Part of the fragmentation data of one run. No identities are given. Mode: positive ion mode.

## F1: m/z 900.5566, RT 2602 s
    281.3157;26
    282.1890;7
    309.2073;13
    378.4024;9
    568.5436;9
    601.7164;11
    623.7984;13
    665.5597;9
    714.6008;10
    715.7333;100
    780.7437;11
    787.8013;9
    795.7041;8
    812.6350;14
    813.8013;23
    814.8250;9
    815.7035;35
    816.5309;12
    827.6868;8
    841.7015;16
    842.5519;31
    852.2212;11
    854.9523;13
    864.6639;13
    880.7158;9
    882.5620;57
    883.6831;51
    884.6372;7

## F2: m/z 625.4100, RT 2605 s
    201.0555;4
    215.0219;2
    231.0367;2
    233.1175;2
    249.1492;2
    251.0865;10
    265.2319;2
    269.2328;1
    319.3467;2
    331.1519;2
    341.1903;8
    345.3642;2
    387.2283;8
    393.4559;2
    411.3822;9
    413.3684;2
    503.4341;9
    513.3450;3
    515.4106;30
    517.4188;33
    523.5314;2
    524.5923;2
    533.4340;38
    567.3442;2
    568.4516;8
    569.4191;26
    607.4855;100
    608.4111;3

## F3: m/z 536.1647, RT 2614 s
    104.1069;2
    147.0654;4
    149.0446;51
    167.0551;14
    184.0731;1
    221.0840;10
    223.0632;10
    225.0427;3
    239.0946;6
    281.0506;60
    297.0826;2
    299.0611;100
    326.9651;5
    341.0171;8
    344.9758;21
    355.0692;3
    359.0276;16
    415.0358;44
    503.1057;3

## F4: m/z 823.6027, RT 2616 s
    102.0912;1
    123.1166;13
    166.1586;3
    184.0729;5
    202.1069;13
    283.2626;6
    284.1852;17
    324.2161;4
    340.3203;100
    366.3355;6
    367.2589;2
    402.2116;10
    422.3981;3
    524.3220;1
    583.4664;2
    623.4977;31
    649.5124;2
    705.5762;3
    823.6018;34

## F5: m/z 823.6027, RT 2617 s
    184.0609;1
    202.0703;2
    283.2765;8
    284.1751;15
    339.3290;1
    340.3298;64
    341.1481;2
    367.3265;1
    402.2234;15
    422.4365;4
    485.4414;1
    524.4001;1
    540.5483;2
    567.4393;8
    583.6570;4
    623.5722;100
    624.3235;4
    649.6085;3
    705.6597;20
    723.7157;16
    736.5834;1
    764.0282;1
    764.6936;2
    805.7109;3

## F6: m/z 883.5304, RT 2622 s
    269.2765;2
    283.0816;3
    293.1414;3
    311.3081;3
    313.2862;9
    349.2854;2
    367.3432;12
    480.2829;2
    481.3752;3
    526.4270;2
    527.3875;3
    537.4595;2
    555.4163;3
    623.5638;100
    641.6783;5
    698.6786;1
    782.6412;5
    796.7471;5
    797.6674;2
    798.7354;6
    807.8807;2
    809.4731;2
    823.8260;3
    825.8512;2
    837.9509;2
    848.0981;2
    851.8295;2
    865.5439;10

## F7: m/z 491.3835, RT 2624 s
    123.0417;3
    151.1444;3
    153.1190;2
    195.1244;2
    259.2996;2
    271.2791;3
    309.3598;4
    317.3271;2
    322.6855;2
    333.3730;2
    380.3297;2
    389.4131;4
    403.1474;3
    409.3525;3
    417.4947;8
    431.4373;28
    433.5253;13
    435.4587;5
    445.5364;4
    446.5359;4
    447.4645;9
    455.5393;9
    458.5215;2
    463.2539;3
    472.4914;7
    473.4951;100
    474.4625;19
    483.1551;7

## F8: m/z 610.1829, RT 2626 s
    149.0446;16
    167.0552;5
    221.0840;26
    225.0427;3
    239.0945;15
    266.9982;4
    281.0506;13
    283.2621;1
    285.0090;29
    299.0612;22
    326.9647;1
    344.9759;4
    355.0693;100
    359.0281;1
    373.0790;2
    400.9840;12
    415.0356;10
    418.9941;7
    489.0543;2

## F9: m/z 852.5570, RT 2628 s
    106.8707;5
    120.9403;6
    147.9590;6
    184.0728;100
    207.9882;6
    219.2160;6
    286.9878;8
    337.8621;6
    437.2056;18
    460.3583;6
    463.2194;12
    483.1880;15
    509.2047;16
    510.3643;6
    558.5229;6
    657.9915;6
    765.4389;45

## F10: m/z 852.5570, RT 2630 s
    184.1053;6
    286.9961;31
    508.5250;4
    541.4772;5
    615.5513;4
    667.6356;15
    685.8719;4
    732.7809;5
    750.2561;4
    751.5120;4
    764.5507;6
    765.6173;100
    766.5189;9
    767.5784;6
    775.8607;4
    787.7190;5
    789.8369;11
    793.7709;19
    794.7996;7
    799.7970;7
    801.2498;6
    806.8488;4
    808.6309;5
    816.8610;4
    817.6495;9
    818.7786;12
    834.7064;51
    835.7294;8

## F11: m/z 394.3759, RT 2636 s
    83.0424;3
    97.0816;8
    109.0781;10
    111.1181;13
    123.1369;13
    125.1049;13
    137.1521;7
    139.1618;4
    151.1497;8
    165.2093;6
    167.1697;8
    177.1858;8
    179.2100;4
    191.1747;20
    219.2800;4
    233.2306;7
    275.2739;4
    307.2142;3
    319.2908;5
    321.3738;4
    325.3860;3
    335.3296;4
    337.3683;6
    339.3697;6
    349.3828;4
    359.4241;46
    377.4213;100
    378.3035;7

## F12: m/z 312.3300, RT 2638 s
    88.0903;5
    94.9319;10
    106.0020;6
    107.1415;6
    111.0817;7
    140.1099;9
    165.0532;18
    178.0606;8
    192.0744;9
    194.2383;39
    202.0628;21
    214.2556;12
    219.2600;10
    227.1908;16
    228.2443;9
    237.1698;8
    239.2555;30
    240.2254;18
    252.1252;37
    253.2699;32
    255.3088;31
    266.1844;19
    267.2601;38
    270.2722;22
    270.9019;10
    276.3411;100
    284.8741;31
    296.2690;23

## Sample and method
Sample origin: Homo sapiens
Instrument: LTQ Orbitrap Velos
Treatment: icMERS-CoV infection
Method: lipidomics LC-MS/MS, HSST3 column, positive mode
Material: primary lung fibroblasts
Time: 48 h
Title: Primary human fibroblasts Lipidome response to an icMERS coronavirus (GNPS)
